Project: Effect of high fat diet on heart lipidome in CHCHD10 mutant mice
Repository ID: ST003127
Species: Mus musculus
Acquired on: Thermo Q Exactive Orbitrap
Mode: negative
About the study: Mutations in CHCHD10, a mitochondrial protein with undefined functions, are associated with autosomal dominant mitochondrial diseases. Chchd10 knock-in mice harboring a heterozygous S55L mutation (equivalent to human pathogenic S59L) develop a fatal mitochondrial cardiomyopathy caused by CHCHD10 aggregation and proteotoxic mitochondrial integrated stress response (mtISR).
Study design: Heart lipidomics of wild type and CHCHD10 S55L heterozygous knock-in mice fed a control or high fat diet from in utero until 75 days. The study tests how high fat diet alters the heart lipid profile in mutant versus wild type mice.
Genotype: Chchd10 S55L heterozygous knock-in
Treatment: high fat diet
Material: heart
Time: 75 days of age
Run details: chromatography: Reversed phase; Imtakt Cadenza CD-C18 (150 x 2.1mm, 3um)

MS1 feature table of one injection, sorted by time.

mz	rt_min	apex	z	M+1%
297.1527	16.74	8.2e4	-	-
792.5567	16.76	4.6e5	-	-
1026.4756	16.76	2.2e5	-	-
821.5355	16.78	4.5e5	1	63
732.4957	16.78	2.9e5	-	-
205.0380	16.78	6.0e4	-	-
692.0000	16.81	2.9e5	-	-
691.0006	16.81	2.8e5	-	-
892.4647	16.81	2.7e5	-	-
825.5056	16.81	2.5e5	-	-
205.1477	16.81	1.5e5	-	-
231.9312	16.83	5.1e5	-	-
1596.1000	16.83	3.5e5	1	65
1225.7791	16.83	3.1e5	-	-
760.5576	16.85	1.5e5	-	-
208.7341	16.85	8.8e4	-	-
758.5133	16.89	3.5e5	1	50
872.4836	16.91	1.8e5	-	-
851.5222	16.91	1.5e5	-	-
900.5761	16.93	5.1e5	1	67
772.5291	16.93	4.9e5	-	-
744.5444	16.93	3.0e5	-	-
559.4735	16.93	9.3e4	-	-
1466.9715	16.93	8.5e4	-	-
720.4978	16.95	4.9e5	-	-
760.5148	16.95	4.0e5	1	41
902.5514	16.95	3.9e5	1	54
801.9621	16.95	2.7e5	-	-
860.5439	16.95	1.9e5	-	-
200.6423	16.97	5.3e5	-	-
1584.1218	16.97	2.0e5	1	130
659.5140	16.97	1.8e5	-	-
1537.0514	16.97	1.7e5	-	-
200.8933	16.99	2.2e5	-	-
699.4961	16.99	2.0e5	-	-
775.5488	16.99	1.7e5	-	-
854.5306	17.00	2.8e5	1	59
1577.1120	17.00	1.6e5	-	-
200.7679	17.00	9.5e4	-	-
929.5367	17.02	5.6e5	-	-
880.5978	17.02	4.3e5	-	-
1538.0593	17.02	2.9e5	-	-
766.5386	17.02	2.5e5	-	-
207.8200	17.02	5.4e4	-	-
1594.1159	17.04	5.9e5	1	94
821.5545	17.04	2.9e5	-	-
932.5195	17.04	2.5e5	1	33
203.8554	17.04	8.3e4	-	-
879.5578	17.06	3.1e5	-	-
1559.0543	17.06	2.0e5	-	-
215.3899	17.06	6.8e4	-	-
1496.0426	17.08	5.5e5	1	100
747.4484	17.08	4.5e5	-	-
1499.0507	17.08	1.3e5	-	-
235.9258	17.08	5.0e4	-	-
930.5390	17.10	2.4e5	-	-
832.5897	17.12	5.7e5	-	-
207.1465	17.12	2.0e5	-	-
880.5520	17.12	1.7e5	1	32
847.4421	17.12	1.6e5	-	-
912.5352	17.12	1.5e5	-	-
207.3975	17.12	1.1e5	-	-
1597.1102	17.12	1.0e5	-	-
969.6544	17.12	6.1e4	-	-
878.5544	17.14	5.8e5	-	-
958.5329	17.14	1.8e5	-	-
898.5682	17.16	3.1e5	1	53
219.0142	17.16	2.0e5	-	-
913.5451	17.16	1.6e5	-	-
1266.9826	17.16	1.2e5	-	-
909.5489	17.16	1.0e5	-	-
822.5673	17.18	1.6e5	-	-
938.5368	17.18	1.4e5	1	78
1219.7665	17.18	7.3e4	-	-
953.5371	17.20	3.2e5	-	-
873.5525	17.20	2.3e5	-	-
964.5508	17.20	1.9e5	-	-
758.5129	17.20	8.9e4	-	-
892.5692	17.20	8.6e4	-	-
752.5251	17.20	7.4e4	-	-
688.4929	17.22	2.8e5	-	-
857.5154	17.22	2.7e5	1	82
841.5777	17.22	1.4e5	-	-
766.5715	17.22	1.1e5	-	-
535.4734	17.22	6.4e4	-	-
894.5460	17.23	1.7e5	-	-
817.5710	17.23	1.3e5	-	-
233.1545	17.23	1.2e5	-	-
1496.0699	17.25	3.1e5	1	89
874.4829	17.25	1.7e5	-	-
895.5767	17.25	1.5e5	-	-
1487.0316	17.25	1.4e5	-	-
690.5613	17.25	9.0e4	-	-
709.5014	17.25	7.7e4	-	-
796.4671	17.25	7.4e4	-	-
312.1719	17.25	7.1e4	-	-
562.4923	17.25	6.5e4	-	-
1522.0841	17.27	4.2e5	-	-
922.5780	17.27	2.8e5	1	61
823.4858	17.27	2.4e5	1	61
